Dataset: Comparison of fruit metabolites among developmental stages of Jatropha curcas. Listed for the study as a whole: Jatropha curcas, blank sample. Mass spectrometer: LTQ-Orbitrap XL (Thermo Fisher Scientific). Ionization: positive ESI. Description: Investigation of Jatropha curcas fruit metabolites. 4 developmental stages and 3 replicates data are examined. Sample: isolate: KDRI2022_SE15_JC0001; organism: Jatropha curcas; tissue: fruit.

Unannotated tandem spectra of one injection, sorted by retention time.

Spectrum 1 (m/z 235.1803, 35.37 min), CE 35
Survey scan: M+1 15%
```
86.074=1000
166.060=916
87.088=554
151.144=114
221.074=32
```

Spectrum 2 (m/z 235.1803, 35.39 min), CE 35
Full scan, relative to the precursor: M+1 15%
```
86.075=1000
166.086=87
87.060=57
```

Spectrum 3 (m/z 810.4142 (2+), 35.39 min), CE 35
```
736.594=1000
679.847=312
680.538=269
801.825=254
737.588=247
1164.432=187
788.072=161
722.613=115
1165.414=111
666.500=82
1221.528=74
789.033=72
665.770=61
1065.376=59
```

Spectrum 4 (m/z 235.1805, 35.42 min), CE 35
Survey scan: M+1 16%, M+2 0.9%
```
86.064=1000
166.099=85
87.119=57
```

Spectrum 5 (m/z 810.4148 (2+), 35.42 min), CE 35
```
737.049=1000
736.361=976
680.064=749
801.776=388
1164.496=298
666.140=217
1165.493=197
787.854=160
681.195=146
788.489=127
1065.451=122
1221.471=108
802.519=104
722.344=102
```

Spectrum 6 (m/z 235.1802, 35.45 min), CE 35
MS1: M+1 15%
```
86.073=1000
166.068=83
87.088=60
```

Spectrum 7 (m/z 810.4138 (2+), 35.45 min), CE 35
```
737.116=1000
736.289=756
680.064=669
801.782=323
1164.539=272
788.091=245
1165.534=189
666.062=169
802.488=142
680.991=141
1065.521=116
1221.540=107
722.373=107
722.996=102
```

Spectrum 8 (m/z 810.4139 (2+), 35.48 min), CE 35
```
736.373=1000
737.134=938
680.062=803
1164.494=296
666.087=235
801.732=222
1165.498=200
722.683=191
681.106=173
787.885=151
1221.525=138
788.566=132
793.542=103
1065.464=98
```

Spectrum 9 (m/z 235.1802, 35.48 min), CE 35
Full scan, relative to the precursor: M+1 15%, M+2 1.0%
```
86.039=1000
166.056=97
87.062=56
```

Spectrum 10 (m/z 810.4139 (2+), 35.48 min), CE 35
```
736.596=1000
680.574=357
802.129=329
679.844=271
737.544=203
1164.374=181
788.089=138
722.705=132
1165.460=117
666.496=86
1065.467=83
1221.476=80
665.837=59
793.558=56
```

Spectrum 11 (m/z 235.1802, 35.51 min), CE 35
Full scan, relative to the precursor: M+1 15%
```
86.059=1000
166.134=94
87.109=67
```

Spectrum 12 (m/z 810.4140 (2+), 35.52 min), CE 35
```
736.582=1000
680.505=310
801.987=308
679.801=282
1164.448=200
737.429=185
788.102=161
722.624=138
1165.522=120
666.112=113
1221.513=89
1065.424=88
738.030=61
1222.547=52
```

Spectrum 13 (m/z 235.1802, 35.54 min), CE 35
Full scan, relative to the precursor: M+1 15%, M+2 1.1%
```
86.048=1000
166.068=89
87.051=66
```

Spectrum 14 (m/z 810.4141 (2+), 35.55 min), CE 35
```
736.614=1000
680.503=303
679.758=291
801.791=251
737.528=219
1164.465=185
722.670=126
1165.489=111
788.582=98
1221.527=83
666.578=78
787.806=77
1065.419=66
665.777=61
```

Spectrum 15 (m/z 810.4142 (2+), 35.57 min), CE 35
```
736.371=1000
737.059=992
680.024=821
1164.510=334
666.173=239
788.156=237
802.012=216
722.614=177
1165.467=166
681.117=154
1065.403=144
1221.439=125
793.202=117
1222.568=91
```

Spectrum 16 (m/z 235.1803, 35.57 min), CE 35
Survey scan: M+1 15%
```
86.051=1000
166.148=86
87.081=55
```

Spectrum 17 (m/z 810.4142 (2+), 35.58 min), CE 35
```
737.043=1000
680.179=620
802.473=457
736.339=430
801.815=341
1165.462=211
1164.485=194
788.250=175
722.781=160
666.207=153
681.054=117
1066.428=100
1222.558=97
788.943=85
```

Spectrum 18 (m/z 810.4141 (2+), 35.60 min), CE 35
```
737.077=1000
736.273=909
680.048=860
1164.462=312
722.604=234
666.065=206
788.539=190
801.747=189
681.019=187
1165.451=179
787.759=152
1221.468=140
1065.455=134
793.149=90
```

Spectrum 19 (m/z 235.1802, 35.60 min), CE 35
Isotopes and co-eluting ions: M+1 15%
```
86.050=1000
166.056=92
87.042=62
```

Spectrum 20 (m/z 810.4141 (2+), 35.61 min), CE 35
```
736.865=1000
680.180=492
801.843=278
802.545=259
666.352=141
1164.542=132
1165.461=129
788.578=109
723.014=103
681.055=94
1065.399=65
1222.575=61
1221.557=58
787.829=51
```

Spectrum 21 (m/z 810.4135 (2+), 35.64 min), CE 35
```
736.578=1000
680.043=464
801.834=262
737.591=231
1164.442=205
722.653=135
787.928=114
666.093=113
681.046=100
1165.511=87
788.617=77
1065.434=75
1221.438=71
802.523=66
```

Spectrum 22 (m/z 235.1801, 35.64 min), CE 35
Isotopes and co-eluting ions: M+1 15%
```
86.057=1000
166.064=753
87.098=384
151.047=95
221.103=30
```

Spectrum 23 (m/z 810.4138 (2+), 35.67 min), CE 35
```
737.160=1000
680.166=670
736.453=473
802.578=410
801.917=358
1165.505=225
1164.502=167
722.747=166
680.991=163
666.160=156
788.252=110
1066.456=96
1222.505=93
788.921=86
```

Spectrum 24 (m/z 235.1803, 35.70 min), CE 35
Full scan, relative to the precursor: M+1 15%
```
86.044=1000
166.069=96
87.060=53
```

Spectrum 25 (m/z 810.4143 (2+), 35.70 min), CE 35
```
736.757=1000
680.157=572
802.446=399
737.534=208
801.782=203
1165.496=203
1164.500=157
680.989=156
666.103=155
722.804=153
788.247=139
1066.488=85
1222.540=83
1065.526=82
```

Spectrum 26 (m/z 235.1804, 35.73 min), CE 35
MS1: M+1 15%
```
86.049=1000
166.113=89
87.049=63
```

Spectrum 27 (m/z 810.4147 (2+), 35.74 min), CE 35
```
736.686=1000
680.555=413
801.860=299
802.523=246
679.844=204
788.395=183
1164.483=182
737.488=166
1165.497=157
722.710=120
666.235=116
1065.438=76
1222.478=69
1221.492=59
```

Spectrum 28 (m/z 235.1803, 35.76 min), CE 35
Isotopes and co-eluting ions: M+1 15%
```
86.062=1000
166.152=81
87.122=55
```

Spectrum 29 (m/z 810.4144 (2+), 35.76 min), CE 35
```
736.552=1000
680.053=432
801.744=245
737.505=218
1164.497=188
1165.567=112
722.540=111
787.869=105
1065.400=88
802.481=87
680.889=84
666.514=81
788.565=76
665.796=65
```

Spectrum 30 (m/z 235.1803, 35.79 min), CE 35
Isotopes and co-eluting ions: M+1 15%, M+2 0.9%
```
86.079=1000
166.054=92
```

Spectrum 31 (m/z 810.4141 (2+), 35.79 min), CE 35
```
736.580=1000
801.893=310
680.543=294
679.756=292
1164.448=215
737.601=185
788.101=157
666.063=134
722.617=117
1165.510=110
1221.412=85
1065.411=73
789.070=53
1222.511=51
```

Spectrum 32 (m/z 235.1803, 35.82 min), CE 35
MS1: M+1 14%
```
86.032=1000
166.081=89
87.068=55
```

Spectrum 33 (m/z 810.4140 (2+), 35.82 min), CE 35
```
736.600=1000
801.942=313
680.492=287
679.812=258
737.578=170
1164.483=162
788.167=146
666.069=124
722.614=121
1165.456=108
1065.474=73
1221.498=71
1066.432=46
793.973=45
```

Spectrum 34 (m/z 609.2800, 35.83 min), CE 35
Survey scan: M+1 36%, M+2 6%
```
449.298=1000
398.238=980
397.249=652
448.187=652
578.264=352
195.064=167
366.247=113
369.188=111
437.140=109
577.370=106
436.221=104
365.230=95
236.180=77
368.198=74
```

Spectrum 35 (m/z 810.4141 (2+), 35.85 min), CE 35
```
736.586=1000
680.618=282
679.842=281
1164.477=181
737.585=161
801.953=155
788.161=150
722.615=124
666.165=123
1165.545=115
1065.473=83
1221.481=83
793.387=55
1222.503=54
```

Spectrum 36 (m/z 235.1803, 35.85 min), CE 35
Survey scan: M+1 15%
```
86.042=1000
166.180=78
87.063=65
```

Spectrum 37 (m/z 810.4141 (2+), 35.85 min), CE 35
```
736.641=1000
680.041=462
801.947=330
737.652=182
1164.485=179
788.062=145
681.022=124
666.110=115
1165.481=106
1065.411=75
722.394=73
723.090=71
1221.461=71
1222.535=58
```

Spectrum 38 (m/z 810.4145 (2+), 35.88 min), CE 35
```
736.576=1000
680.080=501
737.534=225
1164.468=199
788.074=166
801.850=135
666.082=135
1165.473=112
681.125=99
722.432=81
1065.498=78
1221.517=72
793.117=65
1222.509=51
```

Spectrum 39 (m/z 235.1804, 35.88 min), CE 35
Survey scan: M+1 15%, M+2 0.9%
```
86.020=1000
166.100=79
```

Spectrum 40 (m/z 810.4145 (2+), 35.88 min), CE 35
```
736.620=1000
801.834=271
679.796=252
680.435=216
737.665=188
1164.462=176
722.625=138
1165.529=131
788.148=115
681.117=110
666.589=80
665.876=70
793.615=64
1065.404=62
```

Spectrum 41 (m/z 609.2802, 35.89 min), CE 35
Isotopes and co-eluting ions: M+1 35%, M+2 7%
```
398.252=1000
449.229=989
448.219=831
397.270=713
578.263=376
195.040=199
366.246=140
436.276=138
437.186=122
369.244=108
236.181=89
368.207=83
365.255=83
577.392=80
```

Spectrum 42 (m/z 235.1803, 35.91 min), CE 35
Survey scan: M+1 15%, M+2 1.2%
```
86.063=1000
166.072=96
87.072=55
```

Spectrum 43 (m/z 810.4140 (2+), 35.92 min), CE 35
```
737.068=1000
736.337=904
680.062=746
801.766=397
1164.422=315
788.095=217
1165.535=182
681.019=181
666.010=178
1065.404=135
723.009=106
1221.491=104
788.946=101
722.404=93
```

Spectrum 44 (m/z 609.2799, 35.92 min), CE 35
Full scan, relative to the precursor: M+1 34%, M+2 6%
```
449.189=1000
398.247=963
448.225=769
397.235=717
578.313=306
195.060=197
366.222=162
436.236=135
437.177=129
577.378=114
368.234=95
365.205=95
369.299=89
236.134=82
```

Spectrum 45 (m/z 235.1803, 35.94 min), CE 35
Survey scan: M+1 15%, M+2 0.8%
```
86.033=1000
166.064=88
87.065=55
```

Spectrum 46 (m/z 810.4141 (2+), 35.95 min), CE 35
```
736.606=1000
680.100=473
801.741=263
1164.462=194
737.595=161
1165.519=128
666.032=107
788.559=106
681.133=99
1221.457=94
802.480=89
787.851=85
722.414=78
723.032=68
```

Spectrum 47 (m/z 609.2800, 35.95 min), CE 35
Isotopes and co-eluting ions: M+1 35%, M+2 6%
```
398.246=1000
449.200=971
448.224=730
397.182=688
578.265=356
195.077=186
436.208=145
437.276=132
366.204=132
369.186=113
236.154=97
365.248=89
368.267=83
577.199=66
```

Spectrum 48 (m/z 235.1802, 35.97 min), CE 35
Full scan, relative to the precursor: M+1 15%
```
86.040=1000
166.075=91
87.025=58
```

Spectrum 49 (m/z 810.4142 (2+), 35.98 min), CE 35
```
736.575=1000
680.508=297
802.054=254
679.826=229
737.539=219
1164.455=204
788.123=160
1165.465=117
722.618=98
666.530=80
1221.515=73
1065.512=69
793.198=56
665.809=55
```

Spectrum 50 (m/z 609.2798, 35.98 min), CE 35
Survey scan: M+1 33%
```
398.250=1000
449.308=983
448.249=756
397.212=714
578.308=356
195.131=198
366.272=142
437.240=133
368.281=109
577.387=87
369.218=86
236.148=84
365.242=83
436.213=81
```

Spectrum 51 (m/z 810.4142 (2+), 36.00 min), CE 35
```
737.143=1000
736.411=984
680.072=865
1164.424=299
666.102=245
722.661=241
801.743=226
788.552=189
1165.515=185
681.119=145
1221.542=144
1065.396=140
787.787=135
793.565=123
```

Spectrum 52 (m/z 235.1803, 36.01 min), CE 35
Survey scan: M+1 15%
```
86.066=1000
166.156=80
87.051=53
```

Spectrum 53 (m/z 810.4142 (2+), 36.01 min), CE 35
```
737.121=1000
736.282=816
680.112=766
801.910=452
1164.448=287
788.087=242
1165.561=196
666.151=194
722.578=180
681.100=138
1221.470=125
1065.391=111
793.585=86
727.873=78
```

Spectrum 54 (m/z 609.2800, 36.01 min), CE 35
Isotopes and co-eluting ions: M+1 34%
```
398.245=1000
449.239=979
448.224=904
397.243=713
578.281=308
195.066=217
437.147=146
366.221=128
577.414=124
368.272=111
365.256=105
369.257=103
436.148=101
236.185=85
```

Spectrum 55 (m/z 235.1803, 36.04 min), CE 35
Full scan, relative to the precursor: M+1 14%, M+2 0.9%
```
86.038=1000
166.055=87
87.044=57
```

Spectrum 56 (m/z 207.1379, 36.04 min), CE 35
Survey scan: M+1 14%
```
171.152=1000
147.132=656
189.152=649
161.139=235
145.187=89
129.081=82
93.068=80
190.216=70
172.210=68
105.101=61
151.111=51
148.193=45
109.086=39
193.800=32
```

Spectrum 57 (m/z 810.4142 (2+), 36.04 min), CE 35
```
736.825=1000
802.070=512
680.502=309
679.778=222
1164.461=159
1165.523=131
722.775=119
788.638=103
666.547=91
1221.504=69
1065.382=68
1222.567=66
665.808=61
793.715=57
```

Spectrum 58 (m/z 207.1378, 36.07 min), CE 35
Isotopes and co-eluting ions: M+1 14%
```
171.140=1000
189.116=695
147.133=674
161.120=229
145.114=99
93.027=83
129.057=83
190.208=80
172.156=79
105.119=65
109.104=57
148.126=55
133.088=48
151.132=42
```

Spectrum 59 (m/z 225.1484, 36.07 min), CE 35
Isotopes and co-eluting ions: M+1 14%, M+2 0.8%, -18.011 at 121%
```
207.076=1000
189.177=23
171.056=22
```

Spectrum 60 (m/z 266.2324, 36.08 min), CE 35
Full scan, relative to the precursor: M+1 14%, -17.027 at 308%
```
249.098=1000
237.957=42
247.046=24
201.991=21
225.139=20
```
